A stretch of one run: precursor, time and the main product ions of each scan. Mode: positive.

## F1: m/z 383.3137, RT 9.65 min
# Ion m/z,rel_int
107.0879,3
132.0815,1
157.1092,3
158.1060,1
161.1285,3
165.1670,2
203.1886,2
209.1341,1
230.1700,2
244.0503,2
253.1923,3
254.1947,1
267.2070,1
361.3951,2
363.3039,2
364.3064,2
365.3229,2
381.1400,1
381.2020,2
381.2912,4
381.3167,4
383.3128,100

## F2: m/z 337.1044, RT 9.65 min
# Ion m/z,rel_int
97.0642,6
201.9036,6
304.2396,4
321.3138,4
335.1269,5
335.1746,5
335.2543,8
337.1048,100

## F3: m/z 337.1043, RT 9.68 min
# Ion m/z,rel_int
145.1053,7
178.8634,9
184.0728,6
193.1567,6
195.1394,6
212.8978,8
251.1991,8
277.2485,5
303.1191,7
303.2346,6
303.3066,5
307.2671,16
317.2963,10
320.3169,5
321.3152,9
334.1769,7
334.3164,6
335.1301,11
335.1808,12
335.2575,8
337.1053,100

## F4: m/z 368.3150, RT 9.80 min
# Ion m/z,rel_int
111.1200,7
133.1033,7
140.1423,12
142.1585,6
142.9384,7
151.1174,8
152.0626,7
158.1637,5
165.1616,7
178.1701,7
182.1472,5
184.1648,5
296.7477,7
320.3020,8
326.2534,8
335.2471,9
351.2945,11
368.3135,100

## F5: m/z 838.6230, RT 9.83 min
# Ion m/z,rel_int
152.9566,7
184.0744,100
185.0731,15
186.0807,8
304.0482,7
311.1989,7
331.2138,8
341.3118,7
381.3005,8
437.3235,8
477.3408,7
478.3321,9
479.3144,12
481.3275,12
482.3271,9
625.3588,10
654.4863,10
835.5984,12
836.5410,11
836.5957,15
836.6693,12
838.6302,21

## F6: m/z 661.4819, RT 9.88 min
# Ion m/z,rel_int
98.0603,8
137.0612,5
184.0755,12
233.1712,5
249.1911,5
279.1364,6
286.2046,6
478.2630,5
493.2027,7
521.4585,5
563.5120,5
580.3738,7
586.5350,5
650.4073,7
658.3824,5
658.4705,13
658.5255,13
659.3613,6
659.4454,17
661.4854,100

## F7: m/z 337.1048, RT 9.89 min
# Ion m/z,rel_int
105.0665,6
133.1050,7
249.1518,7
256.2669,10
279.2707,6
293.1700,5
318.1416,8
334.2687,7
335.2870,8
337.1068,100

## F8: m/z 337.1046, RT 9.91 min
# Ion m/z,rel_int
125.1335,8
141.1392,8
215.0770,9
293.1768,11
304.0583,8
321.3024,6
335.1820,7
335.3051,15
337.1053,100

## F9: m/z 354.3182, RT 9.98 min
# Ion m/z,rel_int
99.0643,7
113.0775,11
131.0895,12
147.1073,7
148.1276,8
184.0741,14
238.1707,8
259.2425,8
289.7219,8
295.2843,7
313.2915,28
314.2995,21
324.7664,7
331.3031,100
332.3094,15
334.2375,7
338.3427,8
343.3133,8
349.3196,10
351.3077,9
352.2178,7
354.3188,26

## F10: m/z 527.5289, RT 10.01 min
# Ion m/z,rel_int
135.0919,4
142.1571,3
151.0772,3
151.1027,3
161.0613,5
177.1416,4
184.0759,4
207.0690,4
225.0746,6
226.0867,3
261.2735,3
277.2131,3
281.1372,4
290.2749,5
305.2986,4
316.2921,4
331.3085,4
355.2201,3
524.3679,3
524.8453,3
525.3594,3
527.5303,100

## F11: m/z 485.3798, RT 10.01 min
# Ion m/z,rel_int
155.0643,7
159.1017,6
199.1219,6
217.9802,7
233.0726,5
246.1084,10
252.7798,8
267.0887,7
273.2675,6
305.2040,7
325.2255,5
342.3168,8
345.2174,7
396.3140,7
397.3075,6
415.3068,7
430.2813,7
441.3350,5
451.7639,7
468.4344,10
483.3445,8
485.3815,100

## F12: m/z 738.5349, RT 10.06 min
# Ion m/z,rel_int
57.0405,6
72.0913,7
124.9989,8
133.1086,6
141.0612,8
168.0778,10
182.1097,6
184.0741,100
235.0604,7
253.0681,9
313.2742,11
325.2795,9
404.7236,7
524.9041,6
597.3213,9
597.4894,13
735.5284,9
736.3932,7
736.4464,16
736.5052,10
736.5252,8
738.5356,46

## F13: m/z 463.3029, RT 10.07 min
# Ion m/z,rel_int
133.0977,5
139.0742,9
159.1188,10
163.1500,7
165.1209,7
184.0796,8
195.1244,8
212.9487,7
216.0610,7
237.1741,9
240.2714,7
269.1916,6
290.2069,6
325.2808,7
351.1810,8
383.2976,8
427.3586,11
460.3162,5
460.3722,6
461.3070,9
461.4475,8
463.3020,100

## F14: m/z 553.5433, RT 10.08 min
# Ion m/z,rel_int
113.0844,10
114.0891,8
135.0925,8
167.0726,7
175.1223,8
184.0772,7
185.0891,14
219.1759,7
221.0387,7
226.1072,9
233.2040,7
245.1357,8
258.1187,7
331.3078,13
371.2381,8
424.2626,8
504.8773,8
509.3828,8
550.3477,10
550.3938,6
551.3524,26
553.5404,100

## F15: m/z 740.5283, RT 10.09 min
# Ion m/z,rel_int
184.0743,100
185.0780,15
253.0668,11
274.7086,6
313.2671,6
320.1877,5
383.2003,6
424.2134,7
436.3209,6
463.3044,10
572.8370,5
597.4854,12
598.4888,6
736.4032,5
737.3829,7
737.4454,6
737.5514,5
738.4068,5
738.4662,8
738.5450,26
738.6060,11
740.5304,8

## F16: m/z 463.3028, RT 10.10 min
# Ion m/z,rel_int
109.1039,4
119.0491,4
133.1009,5
141.0907,3
151.1527,4
159.1223,3
163.0777,4
175.1539,4
184.0740,3
213.1661,3
228.2129,4
233.1481,4
301.2076,4
311.3003,4
351.1783,5
381.3446,3
399.3649,3
409.3526,3
427.3574,6
438.8130,4
445.3552,3
463.3020,100

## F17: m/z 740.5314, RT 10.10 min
# Ion m/z,rel_int
125.0005,5
148.0259,5
152.0600,7
168.0781,7
184.0301,6
184.0741,100
185.0764,9
253.0675,7
260.2104,5
271.0821,5
313.2720,5
337.1038,6
383.2939,6
384.2082,6
463.2995,7
707.5114,5
736.4899,5
737.4083,6
737.5065,5
738.4699,5
738.5423,24
740.5264,15

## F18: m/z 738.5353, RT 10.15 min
# Ion m/z,rel_int
125.0024,8
168.0778,6
184.0745,100
210.1993,5
213.0723,5
223.0776,5
225.1640,5
251.1257,5
253.0674,10
267.1537,5
341.2988,5
367.2830,6
441.3331,5
534.3328,6
558.4802,5
597.4817,12
598.4951,8
709.4736,6
736.4153,8
736.5057,7
736.5810,8
738.5411,30

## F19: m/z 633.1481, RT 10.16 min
# Ion m/z,rel_int
175.0777,10
184.0775,10
219.9903,6
221.8733,6
225.0335,8
287.0047,8
293.1750,7
297.0853,6
333.1661,7
337.1009,8
355.0694,10
356.0685,5
357.0730,6
371.1111,7
372.1058,9
373.1004,11
374.1035,9
447.1164,10
630.4110,9
631.4010,14
631.4401,10
633.1500,100

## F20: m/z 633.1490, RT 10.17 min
# Ion m/z,rel_int
184.0755,5
205.1267,5
248.1312,5
266.1452,8
282.0531,5
283.0457,10
293.1728,8
294.1781,5
296.3333,5
299.0602,7
301.0650,5
302.0657,5
337.0995,5
343.0180,6
356.0771,6
357.0719,10
371.1028,7
373.1015,14
459.2514,5
631.4008,8
631.4291,6
633.1498,100

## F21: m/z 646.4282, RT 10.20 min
# Ion m/z,rel_int
184.0716,18
207.1358,9
223.0997,16
224.1036,14
234.1498,21
241.1076,9
262.1429,11
274.1485,14
275.1454,11
280.1562,19
302.1492,10
320.1449,11
337.1047,15
474.2885,10
512.3050,10
584.3896,9
586.4098,9
642.9247,12
643.4431,19
644.4125,52
644.5277,14
646.4310,100

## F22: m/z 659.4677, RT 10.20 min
# Ion m/z,rel_int
107.1044,9
157.0569,8
167.0870,8
184.0730,9
257.2365,8
284.1500,10
294.1789,6
297.3235,8
333.1697,8
356.1758,6
368.2365,8
380.8023,8
396.2982,8
492.4120,8
519.3921,8
563.5107,8
656.4934,11
657.3488,7
657.4601,10
657.4776,19
657.5349,10
659.4672,100

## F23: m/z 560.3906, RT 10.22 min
# Ion m/z,rel_int
135.1139,16
151.0724,40
161.0604,18
179.0721,33
180.0752,9
181.1209,12
197.0806,21
207.9777,10
239.0955,11
252.1179,11
257.1017,10
336.1403,12
369.2258,10
389.2470,15
391.2125,10
448.2692,49
451.2361,16
500.3772,11
550.8849,11
558.3083,13
558.3810,66
560.3868,100

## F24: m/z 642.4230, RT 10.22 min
# Ion m/z,rel_int
137.0115,10
233.0059,11
234.1447,16
243.1224,14
270.1592,10
280.1551,29
300.2145,10
320.1478,15
333.1677,18
336.1799,10
337.1111,12
400.6732,13
467.3203,14
477.3082,11
584.3906,11
585.3990,16
602.4804,11
639.4279,16
639.5345,15
640.4319,21
640.5475,33
642.4247,100

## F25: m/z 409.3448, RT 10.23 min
# Ion m/z,rel_int
109.1073,48
149.8609,50
157.1054,74
169.1008,76
175.1078,58
199.1185,48
200.1526,49
205.1637,48
223.1457,31
235.1572,53
251.1446,63
251.1846,63
265.1741,31
297.2241,33
315.2288,46
377.2921,38
389.3282,43
391.3415,52
392.2971,100
393.3266,30
407.2486,31
407.6620,53

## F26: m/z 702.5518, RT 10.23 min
# Ion m/z,rel_int
149.1363,8
184.0735,100
185.0848,7
191.0715,7
193.1278,8
195.1451,7
325.2769,12
339.2933,8
388.2057,6
423.2927,7
547.4718,8
548.2972,7
553.5281,6
559.5825,7
563.4744,8
682.4380,6
688.4816,7
693.4528,8
699.5812,9
700.4240,9
700.5174,19
702.5471,28

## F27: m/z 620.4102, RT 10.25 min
# Ion m/z,rel_int
135.1153,11
177.1098,8
184.0711,11
214.1710,8
254.2459,9
279.1303,8
309.2686,9
333.1783,10
335.2142,9
342.2897,9
379.3638,8
412.7573,13
552.3024,9
559.2578,8
604.4617,11
609.4253,10
617.4399,13
617.9295,16
618.4409,18
618.5256,10
618.5668,11
620.4062,100

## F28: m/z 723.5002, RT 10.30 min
# Ion m/z,rel_int
133.1078,4
150.0582,4
168.0773,6
184.0743,100
185.0775,5
271.1865,4
333.1658,5
337.1055,5
359.8958,4
388.2457,4
512.3138,5
534.8614,4
561.4483,18
605.5007,4
708.4722,4
711.4316,4
720.4143,4
720.4975,4
720.5435,6
720.5955,5
721.5813,6
723.5075,24

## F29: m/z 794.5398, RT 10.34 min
# Ion m/z,rel_int
97.0347,3
115.0534,3
124.9994,7
153.0545,4
168.0796,7
184.0733,100
184.1385,3
185.0769,4
334.2675,5
477.3160,10
478.3251,3
611.5050,6
776.4992,3
790.5419,4
791.4880,4
791.5554,5
791.6445,4
791.6575,6
791.9728,3
792.5514,14
792.6609,3
794.5397,20

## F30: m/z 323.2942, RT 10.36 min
# Ion m/z,rel_int
127.0788,7
151.1467,5
155.1058,22
183.1367,6
285.2873,9
303.2959,15
307.3031,5
321.2252,5
321.2722,7
321.3101,7
323.2932,100

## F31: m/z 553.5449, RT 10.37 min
# Ion m/z,rel_int
119.0838,8
131.0871,7
163.1123,5
208.1340,7
236.1274,11
237.1282,5
254.1339,6
279.1600,6
316.2887,5
317.8505,4
331.3111,7
332.3146,5
366.2592,6
391.2832,12
471.4260,5
511.3384,7
524.6991,5
525.5057,6
538.5268,4
551.3881,8
551.5192,8
553.5440,100

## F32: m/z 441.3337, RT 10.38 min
# Ion m/z,rel_int
191.1111,2
221.1848,2
268.0580,3
271.2071,3
335.2687,3
391.3338,2
407.3185,3
423.3434,3
425.3383,3
425.3780,2
439.3510,5
441.3334,100

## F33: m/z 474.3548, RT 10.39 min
# Ion m/z,rel_int
109.1014,3
117.0094,4
125.0666,3
132.0773,4
198.1373,3
249.0728,3
273.2537,4
347.2920,7
356.3372,3
359.6920,4
361.1925,5
379.3194,3
407.3366,5
413.2641,3
417.2552,6
441.3412,3
443.3495,3
445.3637,2
455.3765,3
457.3717,4
472.3438,4
474.3535,100

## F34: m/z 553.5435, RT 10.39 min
# Ion m/z,rel_int
121.1041,4
128.9148,5
132.0475,5
162.1217,5
164.0697,5
173.1357,5
184.0769,6
219.2180,5
270.2146,5
285.1263,6
287.1919,5
331.3073,12
344.3128,5
357.3272,5
391.2834,11
443.2798,5
443.3151,5
550.4216,5
550.5051,5
551.3829,11
551.5222,5
553.5450,100

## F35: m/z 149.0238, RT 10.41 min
# Ion m/z,rel_int
87.9148,7
105.9550,7
120.0864,6
121.0326,9
122.0408,5
123.9659,15
149.0239,100

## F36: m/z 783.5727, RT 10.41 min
# Ion m/z,rel_int
184.0734,11
301.1416,4
393.2982,100
394.3008,20
395.3048,3
413.2671,55
414.2702,11
415.2716,3
780.5487,2
781.5510,3

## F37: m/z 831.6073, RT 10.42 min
# Ion m/z,rel_int
109.0998,5
149.0228,5
168.0795,5
184.0737,66
185.0761,8
254.1730,4
272.1962,4
301.1438,4
302.1424,4
394.3092,5
404.2758,4
413.2654,100
414.2683,25
415.2650,7
419.3709,4
441.3354,27
442.3454,9
446.3679,4
455.1560,4
641.9055,4
828.6253,5
829.5546,6

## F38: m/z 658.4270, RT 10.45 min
# Ion m/z,rel_int
145.0648,4
184.0736,5
219.1400,5
228.1387,10
229.1428,6
246.1499,16
256.1352,4
274.1483,11
275.1556,5
292.1540,20
293.1586,3
310.1645,6
314.1396,3
374.1529,5
375.1599,5
426.2606,6
486.2816,10
538.3867,6
546.2996,8
598.4076,20
655.5688,8
658.4283,100

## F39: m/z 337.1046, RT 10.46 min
# Ion m/z,rel_int
223.1239,5
293.1727,10
299.1604,6
319.2566,6
335.1643,5
335.2191,9
335.2926,10
335.3398,7
337.1045,100

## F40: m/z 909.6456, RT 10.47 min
# Ion m/z,rel_int
184.0733,15
259.1765,4
301.1441,6
333.1891,5
347.2415,5
360.2543,5
491.2652,5
503.5290,5
504.3415,5
520.3628,5
523.3616,12
524.3532,7
528.3547,5
564.4054,5
611.3876,5
898.5194,5
905.7022,4
906.0373,5
906.5979,7
906.6927,10
907.6104,7
909.6462,100

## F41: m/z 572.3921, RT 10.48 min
# Ion m/z,rel_int
175.1123,2
192.1369,2
202.1236,10
204.1290,2
220.1367,8
230.1151,4
248.1293,11
249.1336,2
266.1393,5
288.1218,8
317.1765,3
348.1426,3
400.2504,7
400.2956,2
401.2493,3
460.2670,7
461.2677,4
512.3770,4
513.3841,2
570.4139,2
570.4584,1
572.3926,100

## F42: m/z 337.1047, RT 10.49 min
# Ion m/z,rel_int
235.1359,5
293.1755,11
320.2956,5
334.1650,5
334.8904,7
335.2943,17
337.1051,100

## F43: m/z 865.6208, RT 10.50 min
# Ion m/z,rel_int
139.0819,6
184.0734,49
185.0802,13
286.1079,6
287.1980,6
297.1768,4
336.8987,9
375.2729,6
486.3466,12
487.3553,8
493.3704,6
497.3287,6
607.4357,6
707.4507,6
854.9376,6
861.5551,6
861.5992,7
862.5468,5
862.5955,5
862.6926,7
863.4892,6
865.6196,100

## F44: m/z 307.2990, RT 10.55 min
# Ion m/z,rel_int
121.1024,8
165.1264,6
173.1383,7
304.3012,5
305.1649,7
305.2053,8
305.2590,6
305.3005,18
307.2999,100

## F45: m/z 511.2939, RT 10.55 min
# Ion m/z,rel_int
143.0930,5
184.0734,7
243.1533,8
256.2647,6
278.2039,9
313.2630,6
325.2826,5
333.3399,6
354.8168,5
376.1593,8
381.3318,5
436.3585,8
467.3473,7
468.3663,5
478.4258,8
490.4243,9
492.4380,7
508.3537,15
509.2566,15
509.3603,11
511.2927,100

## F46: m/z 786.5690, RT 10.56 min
# Ion m/z,rel_int
109.0639,8
145.0671,5
168.0784,14
184.0739,100
185.0778,10
186.0775,5
205.1451,5
285.1162,4
354.9065,4
374.2332,4
472.3725,5
474.7960,4
490.3817,4
652.4535,7
768.5660,12
769.5599,13
770.5691,5
782.5939,5
783.4866,6
783.5790,5
783.6426,7
784.6306,6

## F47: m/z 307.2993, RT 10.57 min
# Ion m/z,rel_int
109.0951,5
123.0796,6
164.8757,7
165.0950,5
304.2973,6
305.1590,9
305.3014,29
307.2999,100

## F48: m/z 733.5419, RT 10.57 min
# Ion m/z,rel_int
105.0682,5
150.0688,11
168.0786,29
169.0854,5
181.0914,4
184.0730,48
207.0670,6
253.1955,5
254.0752,4
325.2723,10
337.1069,4
343.2285,4
466.3231,4
572.3986,4
728.5774,5
728.9102,4
730.5348,9
731.4766,7
731.5405,11
731.6000,7
731.7528,4
733.5392,100

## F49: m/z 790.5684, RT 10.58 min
# Ion m/z,rel_int
66.0611,3
104.1094,3
124.9999,4
168.0786,9
184.0745,100
185.0781,12
196.0791,4
271.2520,3
297.2479,3
367.3286,3
403.3211,4
605.5381,6
606.5518,3
734.5536,3
771.4845,3
786.6121,4
787.5145,6
788.0524,3
788.3945,3
788.5468,6
788.6223,7
790.5656,17

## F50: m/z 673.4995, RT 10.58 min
# Ion m/z,rel_int
105.0662,5
151.1540,6
156.1391,5
165.1312,5
184.0719,7
198.1842,7
303.3005,6
321.3115,9
322.3338,5
333.1723,7
337.1008,8
338.3417,100
339.3481,29
340.3474,6
478.3127,5
611.4728,5
654.5061,6
669.5030,7
670.5742,7
670.5890,7
671.4557,5
673.4985,42

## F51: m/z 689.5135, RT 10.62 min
# Ion m/z,rel_int
171.1178,3
184.0725,12
197.1171,4
204.1481,3
211.0567,3
211.1340,3
252.1319,3
259.0923,3
293.1989,3
333.1718,3
350.1683,4
351.0732,3
360.3226,4
419.2762,3
436.3245,3
685.4421,4
686.3708,3
686.4385,13
686.5248,5
687.4564,9
687.5429,5
689.5164,100

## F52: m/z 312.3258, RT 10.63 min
# Ion m/z,rel_int
149.0611,12
153.0539,4
209.1192,8
210.1381,5
237.1102,7
238.1201,6
252.2445,8
255.1226,6
256.1312,4
267.1896,4
273.2198,4
291.7059,6
310.2565,5
310.3080,4
312.3275,100

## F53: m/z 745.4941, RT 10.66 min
# Ion m/z,rel_int
124.9985,9
168.0764,13
184.0730,100
185.0738,8
277.1468,8
295.1670,11
325.2720,12
327.2334,9
337.0994,8
359.2571,10
407.3247,9
529.3564,8
566.4786,12
607.5047,9
685.4775,22
701.4887,8
730.5446,9
742.5297,11
742.6038,10
743.4543,7
743.5792,17
745.4950,45

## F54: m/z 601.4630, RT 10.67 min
# Ion m/z,rel_int
95.0847,4
103.0658,3
121.0976,5
138.1382,4
165.0265,4
236.1737,3
254.2903,4
328.1586,4
382.0063,3
462.8510,4
558.3900,2
568.4422,2
572.5253,2
583.4532,4
598.4369,3
598.5071,3
598.5405,3
599.2882,2
599.5056,3
599.5798,3
601.4642,100

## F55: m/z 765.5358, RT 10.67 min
# Ion m/z,rel_int
124.9991,7
168.0756,15
184.0731,100
185.0778,10
239.2321,10
262.1469,7
313.1101,7
313.2791,9
354.2726,9
393.2672,8
500.3982,11
623.5031,59
624.5064,22
625.5092,12
750.5341,6
761.5809,14
762.5372,8
762.5790,11
763.5409,9
763.6058,10
763.6615,7
765.5435,68

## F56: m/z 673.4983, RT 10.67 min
# Ion m/z,rel_int
121.1064,10
151.1467,8
199.0960,10
206.0922,8
231.1728,10
261.0787,11
319.2226,14
320.2255,11
321.2336,9
338.3437,10
365.1493,10
375.2490,19
416.3773,11
459.3278,13
535.4754,8
616.4433,9
644.5162,9
669.5856,9
670.5861,18
671.4813,100
671.5741,9
673.4965,99

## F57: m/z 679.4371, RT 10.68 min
# Ion m/z,rel_int
131.0860,11
137.1344,13
184.0743,20
221.0794,13
239.0900,16
293.1714,9
295.1958,10
297.0878,7
365.1364,7
442.4074,8
473.8215,9
551.3300,8
566.2915,7
568.3026,8
617.3980,8
619.4089,10
663.4537,10
675.5092,11
676.4657,16
677.4243,61
677.4969,100
679.4376,44

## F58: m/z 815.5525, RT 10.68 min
# Ion m/z,rel_int
133.0997,10
146.9825,16
157.1092,10
184.0728,100
185.0780,13
331.2547,6
388.2744,8
445.3255,6
591.3856,7
631.4590,8
635.5209,8
639.4771,9
756.4497,8
759.5275,8
811.6299,10
812.3902,7
812.6068,10
812.6477,13
813.0677,6
813.4967,9
813.5485,20
815.5527,48

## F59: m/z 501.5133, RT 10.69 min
# Ion m/z,rel_int
115.1153,3
135.0901,3
143.0167,5
149.1046,3
164.0770,3
177.0488,3
184.0719,3
188.1394,4
193.2078,3
217.1240,3
257.8418,3
290.2711,14
291.2778,8
305.2968,14
331.2640,4
346.3163,3
415.2574,3
481.8726,3
486.4645,3
498.4585,5
499.3623,3
501.5133,100

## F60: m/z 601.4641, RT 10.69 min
# Ion m/z,rel_int
123.1241,4
184.0675,4
186.1414,6
222.2288,6
223.1716,5
276.1681,5
304.1556,5
311.2855,4
340.2393,6
368.7172,6
430.3923,6
463.2887,5
582.4825,4
597.8951,6
598.5405,10
599.3309,4
599.3767,5
599.4362,4
599.4668,7
599.5397,7
599.8984,4
601.4625,100

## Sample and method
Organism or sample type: Tunicata
MS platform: Bruker Maxis qTOF
Study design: Extracts of South African tunicates were profiled by LC-MS/MS for molecular networking. The runs are individual collected specimens with no designed comparison.
Preparation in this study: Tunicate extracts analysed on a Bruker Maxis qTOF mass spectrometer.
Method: Bruker Maxis qTOF
Material: tunicate extract
Setting: South Africa marine collection
Data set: South African Tunicate Collection
